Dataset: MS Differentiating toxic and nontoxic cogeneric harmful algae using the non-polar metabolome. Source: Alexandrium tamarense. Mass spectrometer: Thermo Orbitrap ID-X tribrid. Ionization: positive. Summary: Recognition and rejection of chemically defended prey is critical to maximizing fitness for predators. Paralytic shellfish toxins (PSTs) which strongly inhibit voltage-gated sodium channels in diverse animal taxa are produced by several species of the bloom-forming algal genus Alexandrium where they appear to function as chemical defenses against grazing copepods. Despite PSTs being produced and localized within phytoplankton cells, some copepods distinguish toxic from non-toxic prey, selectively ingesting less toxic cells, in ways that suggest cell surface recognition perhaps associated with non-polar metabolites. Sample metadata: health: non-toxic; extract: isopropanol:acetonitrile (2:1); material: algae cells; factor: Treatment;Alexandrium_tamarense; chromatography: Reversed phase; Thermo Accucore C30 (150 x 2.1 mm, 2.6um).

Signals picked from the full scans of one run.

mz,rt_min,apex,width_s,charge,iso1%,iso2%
415.254,0.78,1.4e6,4,-,-,-
555.278,0.78,1.3e6,3,1,29,-
408.270,0.78,1.2e6,3,2,51,-
539.304,0.78,1.0e6,3,-,-,-
886.558,0.78,9.5e5,3,1,47,-
328.233,0.78,9.4e5,4,-,-,-
321.137,0.78,9.3e5,2,-,-,-
643.330,0.78,7.6e5,2,-,-,-
687.356,0.78,7.2e5,2,-,-,-
332.129,0.78,6.6e5,3,1,35,-
452.296,0.78,6.5e5,3,-,-,-
566.427,0.78,5.9e5,4,1,38,-
548.364,0.78,5.8e5,5,-,-,-
731.383,0.78,5.2e5,3,-,-,-
930.585,0.78,5.1e5,3,1,32,-
169.110,0.78,4.3e5,2,-,-,-
166.065,0.78,4.3e5,6,-,-,-
382.256,0.78,3.7e5,3,-,-,-
195.123,0.78,3.5e5,3,-,-,-
430.301,0.79,3.1e6,3,1,15,-
372.259,0.79,2.1e6,3,1,11,-
253.165,0.79,1.8e6,3,-,-,-
474.327,0.79,1.6e6,3,1,25,-
386.257,0.79,1.4e6,3,-,-,-
430.283,0.79,1.2e6,3,2,40,-
416.285,0.79,1.1e6,6,1,25,-
518.353,0.79,1.1e6,3,-,-,-
270.191,0.79,9.8e5,3,-,-,-
340.259,0.79,9.4e5,3,1,35,-
364.243,0.79,9.0e5,2,-,-,-
335.147,0.79,9.0e5,3,1,19,-
460.312,0.79,8.9e5,4,1,25,-
473.296,0.79,7.5e5,2,-,-,-
562.380,0.79,7.2e5,3,-,-,-
606.406,0.79,7.1e5,3,-,-,-
905.680,0.79,7.1e5,6,1,59,-
636.416,0.79,6.1e5,3,-,-,-
173.448,0.79,6.0e5,4,-,-,-
267.014,0.79,5.6e5,4,1,28,-
696.538,0.79,4.8e5,4,-,-,-
496.322,0.79,4.5e5,3,-,-,-
518.317,0.79,4.3e5,4,-,-,-
284.207,0.79,3.8e5,4,-,-,-
465.046,0.79,3.7e5,2,-,-,-
244.118,0.79,3.3e5,4,-,-,-
227.175,0.80,2.8e6,4,1,10,-
216.123,0.80,1.6e6,3,-,-,-
213.091,0.80,1.5e6,4,-,-,-
196.058,0.80,8.5e5,4,-,-,-
298.222,0.80,7.0e5,4,-,-,-
258.097,0.80,6.9e5,3,-,-,-
498.401,0.80,6.3e5,3,-,-,-
724.570,0.80,6.0e5,4,-,-,-
306.118,0.80,3.9e5,3,-,-,-
450.282,0.80,3.4e5,4,-,-,-
332.170,0.81,5.1e5,4,-,-,-
256.082,0.82,6.3e5,5,-,-,-
314.196,0.82,4.3e5,4,-,-,-
386.269,0.82,3.9e5,2,-,-,-
374.181,0.82,3.5e5,4,-,-,-
314.160,0.82,3.5e5,4,-,-,-
232.154,0.83,6.6e5,4,-,-,-
209.201,0.83,5.9e5,3,-,-,-
388.197,0.84,7.7e5,4,1,18,-
284.161,0.85,1.6e6,4,1,12,14
207.076,0.85,7.5e5,4,1,13,-
251.185,0.85,5.5e5,3,-,-,-
256.129,0.85,4.5e5,3,-,-,-
346.222,0.85,4.1e5,4,-,-,-
372.202,0.85,4.0e5,5,-,-,-
239.103,0.85,1.1e6,4,-,-,-
344.207,0.85,1.1e6,4,1,24,-
239.128,0.85,5.5e5,4,-,-,-
657.183,0.85,4.0e5,4,1,39,-
404.264,0.85,3.4e5,9,-,-,-
940.438,0.85,3.3e5,3,1,41,-
387.166,0.86,1.4e6,4,1,24,-
246.170,0.86,6.9e5,4,-,-,-
414.195,0.86,6.8e5,4,1,31,-
714.385,0.86,4.8e5,6,1,36,-
432.224,0.87,1.7e6,4,1,20,-
560.343,0.87,1.5e6,4,1,34,-
488.286,0.87,5.5e5,3,1,24,-
309.227,0.87,5.3e5,3,-,-,-
474.271,0.87,5.1e5,4,1,27,-
291.123,0.87,4.5e5,4,1,27,-
459.252,0.87,3.4e5,3,1,41,-
489.269,0.88,5.0e5,3,1,28,-
1479.007,0.88,3.9e5,4,1,98,48
351.180,0.89,1.0e6,4,1,20,-
534.327,0.89,6.2e5,3,1,29,-
347.149,0.89,5.1e5,4,-,-,-
171.149,0.90,1.7e6,3,1,8,-
345.272,0.90,8.3e5,3,1,23,-
275.139,0.90,5.4e5,4,-,-,-
343.259,0.90,4.7e5,3,-,-,-
396.238,0.90,3.7e5,6,1,23,-
228.159,0.90,3.3e5,3,-,-,-
237.149,0.91,5.3e5,4,1,16,-
348.326,0.92,5.2e5,4,1,22,-
257.128,0.92,4.8e5,3,1,19,-
432.259,0.93,6.1e5,4,1,25,18
376.233,0.93,4.9e5,4,1,21,-
572.400,0.94,4.7e5,4,2,53,-
906.636,0.95,1.6e6,4,1,48,15
950.662,0.95,9.6e5,4,1,59,14
506.361,0.95,9.1e5,4,2,50,-
484.348,0.95,9.1e5,4,2,40,-
528.374,0.95,7.0e5,4,2,48,-
550.387,0.95,5.5e5,4,2,49,-
994.688,0.95,5.3e5,3,1,57,-
451.165,0.95,5.0e5,6,-,-,-
774.558,0.96,2.9e6,4,1,38,9
818.584,0.96,2.7e6,4,1,47,11
862.610,0.96,2.3e6,3,1,44,12
730.531,0.96,2.3e6,4,1,37,7
553.262,0.96,2.0e6,4,1,32,-
686.505,0.96,1.6e6,4,1,37,9
642.479,0.96,8.5e5,4,1,28,-
462.335,0.96,6.6e5,4,2,49,-
531.280,0.96,6.1e5,4,1,27,-
440.322,0.96,5.5e5,3,2,38,-
398.200,0.96,4.5e5,3,1,18,-
602.334,0.96,3.8e5,3,-,-,-
632.401,0.96,3.3e5,3,1,31,-
618.385,0.96,5.4e5,3,1,40,-
598.453,0.96,4.9e5,4,1,27,-
528.353,0.97,5.4e5,4,1,35,-
273.123,0.97,4.7e5,3,1,17,-
418.244,0.97,4.3e5,4,1,17,-
228.196,0.97,3.9e5,4,-,-,-
334.238,0.97,3.8e5,3,1,24,-
588.374,0.98,3.2e6,4,1,31,5
283.154,0.98,5.1e5,3,1,17,-
649.467,0.98,4.5e5,3,1,33,-
328.212,0.98,4.1e5,4,1,20,-
291.195,0.99,3.4e5,5,1,19,-
552.353,1.00,5.7e5,4,1,35,-
524.322,1.00,5.2e5,4,1,32,-
712.369,1.00,3.7e5,6,1,46,-
343.188,1.01,9.4e5,3,1,14,-
453.278,1.01,6.5e5,4,1,29,-
408.220,1.01,5.9e5,4,1,23,-
390.210,1.01,3.6e5,3,1,24,-
199.181,1.02,3.9e5,3,-,-,-
578.369,1.03,5.3e5,11,1,33,-
724.406,1.03,3.4e5,8,1,44,-
594.364,1.06,3.8e5,7,1,36,-
477.380,1.08,2.2e6,3,1,27,-
463.364,1.08,1.7e6,3,1,27,-
271.144,1.08,1.2e6,4,1,16,-
393.286,1.08,8.7e5,3,1,22,-
421.317,1.08,7.8e5,3,1,29,-
376.259,1.08,5.9e5,3,1,21,-
225.196,1.09,8.9e5,3,1,12,-
269.295,1.09,7.1e5,4,1,16,-
682.395,1.10,7.6e5,4,1,44,9
710.426,1.10,7.3e5,4,1,68,11
558.385,1.11,4.5e5,3,1,30,-
514.359,1.12,5.5e5,3,1,24,-
470.332,1.13,4.7e5,4,1,25,-
426.306,1.13,3.2e5,4,1,19,-
459.249,1.14,1.2e6,4,-,-,-
702.494,1.14,1.1e6,3,1,44,9
442.259,1.14,9.6e5,4,1,31,-
1069.716,1.14,7.5e5,4,1,48,22
488.301,1.14,7.3e5,4,1,27,-
397.201,1.14,6.8e5,4,1,30,-
486.266,1.14,6.2e5,4,1,31,-
474.285,1.14,4.1e5,4,1,28,-
1086.743,1.14,3.5e5,4,1,56,28
437.193,1.15,1.6e6,4,1,22,-
516.332,1.15,1.6e6,4,1,30,5
503.312,1.15,1.5e6,4,1,34,4
473.265,1.15,3.6e5,4,1,29,-
354.984,1.17,1.2e6,4,1,8,15
244.264,1.17,5.5e5,3,1,17,-
662.463,1.18,6.9e5,4,1,46,11
639.387,1.18,4.7e5,3,1,29,-
623.112,1.18,4.0e5,4,-,-,-
387.193,1.19,1.6e6,3,1,23,-
474.298,1.19,7.5e5,3,1,31,-
488.314,1.19,5.5e5,3,1,32,-
432.251,1.20,3.3e6,3,1,21,3
802.589,1.20,6.0e5,5,1,52,11
934.667,1.20,4.4e5,4,1,44,13
846.615,1.21,6.4e5,5,1,45,13
360.181,1.21,5.9e5,3,1,22,-
758.563,1.21,5.6e5,5,1,40,-
890.641,1.21,5.3e5,5,1,53,20
332.316,1.21,5.1e5,4,1,22,-
714.536,1.21,3.8e5,4,1,42,-
695.325,1.22,7.8e5,4,1,42,9
958.552,1.22,6.9e5,8,1,68,-
718.401,1.22,3.4e5,4,1,54,-
372.274,1.23,1.5e6,4,1,19,-
508.327,1.25,1.1e6,4,1,31,-
244.264,1.25,4.8e5,3,-,-,-
724.442,1.26,1.2e6,6,1,47,14
271.144,1.26,1.0e6,3,1,16,-
